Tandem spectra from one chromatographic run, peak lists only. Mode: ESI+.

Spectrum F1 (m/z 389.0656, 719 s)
m/z 116.9679 intensidad 28; m/z 134.9786 intensidad 4; m/z 195.0357 intensidad 100; m/z 371.0534 intensidad 19; m/z 389.0640 intensidad 7

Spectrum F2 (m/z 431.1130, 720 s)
m/z 116.9679 intensidad 15; m/z 134.9793 intensidad 3; m/z 195.0354 intensidad 64; m/z 237.0828 intensidad 100; m/z 431.1108 intensidad 10

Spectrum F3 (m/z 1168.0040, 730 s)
m/z 429.3718 intensidad 100; m/z 430.3801 intensidad 2; m/z 445.3670 intensidad 35; m/z 503.4189 intensidad 5; m/z 1167.9949 intensidad 82

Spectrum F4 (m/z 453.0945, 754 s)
m/z 217.0176 intensidad 32; m/z 259.0647 intensidad 100; m/z 453.0932 intensidad 32

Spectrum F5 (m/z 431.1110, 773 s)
m/z 116.9678 intensidad 15; m/z 134.9783 intensidad 3; m/z 195.0356 intensidad 71; m/z 237.0830 intensidad 100; m/z 431.1117 intensidad 9

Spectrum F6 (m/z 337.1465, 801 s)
m/z 59.0627 intensidad 31; m/z 104.9926 intensidad 2; m/z 126.0927 intensidad 2; m/z 128.9527 intensidad 3; m/z 143.1179 intensidad 4
m/z 186.9932 intensidad 4; m/z 195.0357 intensidad 5; m/z 201.0456 intensidad 20; m/z 254.9822 intensidad 7; m/z 268.9981 intensidad 3
m/z 276.9574 intensidad 2; m/z 277.0273 intensidad 8; m/z 279.0934 intensidad 100; m/z 337.1451 intensidad 37

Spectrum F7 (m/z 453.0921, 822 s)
m/z 217.0170 intensidad 30; m/z 259.0634 intensidad 100; m/z 453.0935 intensidad 28

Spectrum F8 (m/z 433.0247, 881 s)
m/z 104.9930 intensidad 2; m/z 116.9680 intensidad 2; m/z 186.9952 intensidad 5; m/z 195.0351 intensidad 10; m/z 196.0385 intensidad 2
m/z 197.0407 intensidad 3; m/z 217.0175 intensidad 10; m/z 221.0066 intensidad 2; m/z 237.0824 intensidad 4; m/z 238.0868 intensidad 4
m/z 238.9992 intensidad 100; m/z 239.0879 intensidad 9; m/z 262.9809 intensidad 4; m/z 263.0533 intensidad 3; m/z 268.9977 intensidad 8
m/z 314.9826 intensidad 6; m/z 345.0585 intensidad 6; m/z 347.9588 intensidad 3; m/z 372.9418 intensidad 3; m/z 433.0272 intensidad 39

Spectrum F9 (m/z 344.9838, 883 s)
m/z 59.0623 intensidad 9; m/z 104.9928 intensidad 27; m/z 153.0673 intensidad 2; m/z 168.9901 intensidad 2; m/z 180.9752 intensidad 8
m/z 181.0162 intensidad 12; m/z 195.0354 intensidad 2; m/z 199.0244 intensidad 5; m/z 217.0199 intensidad 2; m/z 220.9695 intensidad 3
m/z 240.9731 intensidad 3; m/z 241.0771 intensidad 2; m/z 251.0475 intensidad 2; m/z 262.9813 intensidad 100; m/z 263.0190 intensidad 4
m/z 266.9519 intensidad 2; m/z 327.0771 intensidad 2; m/z 327.2162 intensidad 3; m/z 328.0824 intensidad 29; m/z 328.2063 intensidad 2
m/z 344.9846 intensidad 77

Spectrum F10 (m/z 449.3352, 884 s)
m/z 59.0623 intensidad 86; m/z 116.9663 intensidad 2; m/z 195.0367 intensidad 10; m/z 196.0424 intensidad 3; m/z 197.0417 intensidad 4
m/z 238.9981 intensidad 6; m/z 253.0884 intensidad 2; m/z 254.9800 intensidad 5; m/z 255.0940 intensidad 2; m/z 272.9724 intensidad 3
m/z 278.9825 intensidad 3; m/z 318.9900 intensidad 4; m/z 329.0499 intensidad 2; m/z 344.9510 intensidad 2; m/z 361.0182 intensidad 3
m/z 363.9705 intensidad 4; m/z 366.9993 intensidad 2; m/z 368.3310 intensidad 3; m/z 388.9798 intensidad 3; m/z 391.2155 intensidad 2
m/z 405.0335 intensidad 4; m/z 449.3376 intensidad 100

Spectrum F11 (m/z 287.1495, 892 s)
m/z 59.0628 intensidad 18; m/z 104.9927 intensidad 17; m/z 105.0689 intensidad 9; m/z 113.0593 intensidad 41; m/z 116.9684 intensidad 21
m/z 139.0042 intensidad 10; m/z 168.9912 intensidad 9; m/z 182.9712 intensidad 9; m/z 183.0114 intensidad 8; m/z 183.0564 intensidad 9
m/z 184.1694 intensidad 21; m/z 204.9508 intensidad 8; m/z 226.9815 intensidad 10; m/z 227.0122 intensidad 8; m/z 227.0426 intensidad 10
m/z 229.1096 intensidad 14; m/z 252.2030 intensidad 10; m/z 269.1481 intensidad 9; m/z 270.1783 intensidad 8; m/z 270.2480 intensidad 11
m/z 270.2825 intensidad 18; m/z 287.1453 intensidad 100

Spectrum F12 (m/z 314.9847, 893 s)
m/z 59.0622 intensidad 35; m/z 116.9660 intensidad 48; m/z 149.0578 intensidad 43; m/z 176.9462 intensidad 26; m/z 184.9760 intensidad 77
m/z 187.1072 intensidad 33; m/z 194.9128 intensidad 37; m/z 217.0177 intensidad 31; m/z 227.0210 intensidad 38; m/z 227.0345 intensidad 38
m/z 232.9905 intensidad 100; m/z 254.9692 intensidad 91; m/z 255.0038 intensidad 75; m/z 256.9647 intensidad 58; m/z 256.9853 intensidad 25
m/z 271.0113 intensidad 45; m/z 272.9761 intensidad 41; m/z 274.9737 intensidad 43; m/z 280.2325 intensidad 27; m/z 284.9641 intensidad 48
m/z 296.9686 intensidad 34; m/z 298.2422 intensidad 36

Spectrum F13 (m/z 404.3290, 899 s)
m/z 59.0624 intensidad 25; m/z 104.9917 intensidad 3; m/z 105.0259 intensidad 3; m/z 195.0329 intensidad 5; m/z 207.0307 intensidad 3
m/z 210.1624 intensidad 6; m/z 217.0155 intensidad 3; m/z 238.9987 intensidad 7; m/z 240.0026 intensidad 5; m/z 243.1866 intensidad 3
m/z 281.0478 intensidad 5; m/z 283.9685 intensidad 3; m/z 297.0794 intensidad 4; m/z 322.0028 intensidad 12; m/z 341.3111 intensidad 5
m/z 343.9782 intensidad 5; m/z 344.9909 intensidad 3; m/z 346.1577 intensidad 3; m/z 363.0717 intensidad 11; m/z 369.2999 intensidad 100
m/z 387.3168 intensidad 16; m/z 387.3627 intensidad 4

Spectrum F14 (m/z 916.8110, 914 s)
m/z 59.0628 intensidad 4; m/z 253.0923 intensidad 3; m/z 722.4930 intensidad 5; m/z 821.4662 intensidad 6; m/z 821.5067 intensidad 2
m/z 851.5165 intensidad 6; m/z 856.5541 intensidad 1; m/z 881.5504 intensidad 8; m/z 881.5923 intensidad 1; m/z 916.8160 intensidad 100

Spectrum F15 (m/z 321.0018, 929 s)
m/z 80.9481 intensidad 3; m/z 104.9928 intensidad 3; m/z 156.9676 intensidad 3; m/z 157.0281 intensidad 5; m/z 218.9225 intensidad 3
m/z 238.9339 intensidad 2; m/z 238.9997 intensidad 100; m/z 242.9755 intensidad 4; m/z 260.9583 intensidad 3; m/z 260.9830 intensidad 9
m/z 262.9819 intensidad 9; m/z 278.9931 intensidad 3; m/z 304.1957 intensidad 2; m/z 321.0031 intensidad 33

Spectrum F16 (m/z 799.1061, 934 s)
m/z 217.0172 intensidad 59; m/z 393.0338 intensidad 2; m/z 411.0455 intensidad 100; m/z 587.0555 intensidad 3; m/z 605.0729 intensidad 28
m/z 799.0994 intensidad 18

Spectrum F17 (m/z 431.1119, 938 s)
m/z 116.9680 intensidad 16; m/z 134.9783 intensidad 3; m/z 195.0358 intensidad 65; m/z 237.0830 intensidad 100; m/z 431.1103 intensidad 9

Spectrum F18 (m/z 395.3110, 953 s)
m/z 59.0628 intensidad 39; m/z 105.0289 intensidad 13; m/z 107.9652 intensidad 8; m/z 140.9865 intensidad 13; m/z 187.0319 intensidad 11
m/z 195.0352 intensidad 18; m/z 201.0432 intensidad 100; m/z 217.0157 intensidad 7; m/z 219.0517 intensidad 15; m/z 226.9877 intensidad 31
m/z 230.9355 intensidad 10; m/z 232.9827 intensidad 30; m/z 233.9870 intensidad 7; m/z 265.9910 intensidad 8; m/z 269.0334 intensidad 34
m/z 313.0278 intensidad 22; m/z 314.9785 intensidad 11; m/z 334.9674 intensidad 16; m/z 335.0515 intensidad 53; m/z 350.9677 intensidad 12
m/z 351.0425 intensidad 14; m/z 353.0605 intensidad 7

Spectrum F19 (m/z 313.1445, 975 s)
m/z 59.0625 intensidad 6; m/z 62.9844 intensidad 3; m/z 65.0405 intensidad 3; m/z 91.0550 intensidad 85; m/z 105.0288 intensidad 13
m/z 121.0295 intensidad 2; m/z 144.9833 intensidad 2; m/z 149.0231 intensidad 100; m/z 187.0324 intensidad 5; m/z 205.0856 intensidad 24
m/z 226.9879 intensidad 13; m/z 239.0684 intensidad 3; m/z 269.0353 intensidad 18; m/z 295.2034 intensidad 2; m/z 296.1964 intensidad 6
m/z 313.1427 intensidad 41

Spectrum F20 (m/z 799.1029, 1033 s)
m/z 217.0175 intensidad 60; m/z 393.0359 intensidad 3; m/z 411.0457 intensidad 100; m/z 587.0615 intensidad 5; m/z 605.0718 intensidad 33
m/z 799.1006 intensidad 18

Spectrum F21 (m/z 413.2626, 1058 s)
m/z 59.0618 intensidad 1; m/z 104.9930 intensidad 1; m/z 146.8702 intensidad 1; m/z 148.8884 intensidad 3; m/z 189.0156 intensidad 1
m/z 217.0168 intensidad 2; m/z 218.0203 intensidad 1; m/z 219.0252 intensidad 2; m/z 232.9187 intensidad 1; m/z 232.9821 intensidad 21
m/z 233.9882 intensidad 1; m/z 250.9942 intensidad 6; m/z 262.9835 intensidad 2; m/z 293.0032 intensidad 27; m/z 301.1404 intensidad 6
m/z 311.0168 intensidad 7; m/z 330.9686 intensidad 2; m/z 344.9856 intensidad 1; m/z 353.0255 intensidad 2; m/z 353.0545 intensidad 3
m/z 396.3878 intensidad 1; m/z 413.2657 intensidad 100

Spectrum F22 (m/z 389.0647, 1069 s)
m/z 116.9679 intensidad 27; m/z 134.9783 intensidad 4; m/z 195.0357 intensidad 100; m/z 263.0176 intensidad 3; m/z 345.0196 intensidad 2
m/z 371.0535 intensidad 19; m/z 389.0648 intensidad 6

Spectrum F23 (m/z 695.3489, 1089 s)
m/z 59.0637 intensidad 4; m/z 407.2523 intensidad 4; m/z 408.2588 intensidad 4; m/z 492.8951 intensidad 4; m/z 494.8962 intensidad 5
m/z 534.8865 intensidad 3; m/z 574.9049 intensidad 3; m/z 579.5356 intensidad 7; m/z 580.5371 intensidad 100

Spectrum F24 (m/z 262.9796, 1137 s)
m/z 82.9986 intensidad 27; m/z 98.9749 intensidad 16; m/z 100.9721 intensidad 4; m/z 101.0087 intensidad 56; m/z 101.9502 intensidad 18
m/z 101.9734 intensidad 5; m/z 104.9930 intensidad 57; m/z 116.9685 intensidad 3; m/z 119.0193 intensidad 8; m/z 143.0190 intensidad 42
m/z 143.0553 intensidad 49; m/z 161.0313 intensidad 20; m/z 161.0682 intensidad 16; m/z 162.0077 intensidad 10; m/z 180.9789 intensidad 10
m/z 195.0387 intensidad 9; m/z 202.9764 intensidad 6; m/z 203.0249 intensidad 3; m/z 203.0398 intensidad 10; m/z 203.0764 intensidad 43
m/z 203.1131 intensidad 21; m/z 262.9808 intensidad 100

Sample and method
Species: Homo sapiens
Sample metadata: clinical group: healthy control; material: fasted plasma; method: positive mode QTOF
Dataset: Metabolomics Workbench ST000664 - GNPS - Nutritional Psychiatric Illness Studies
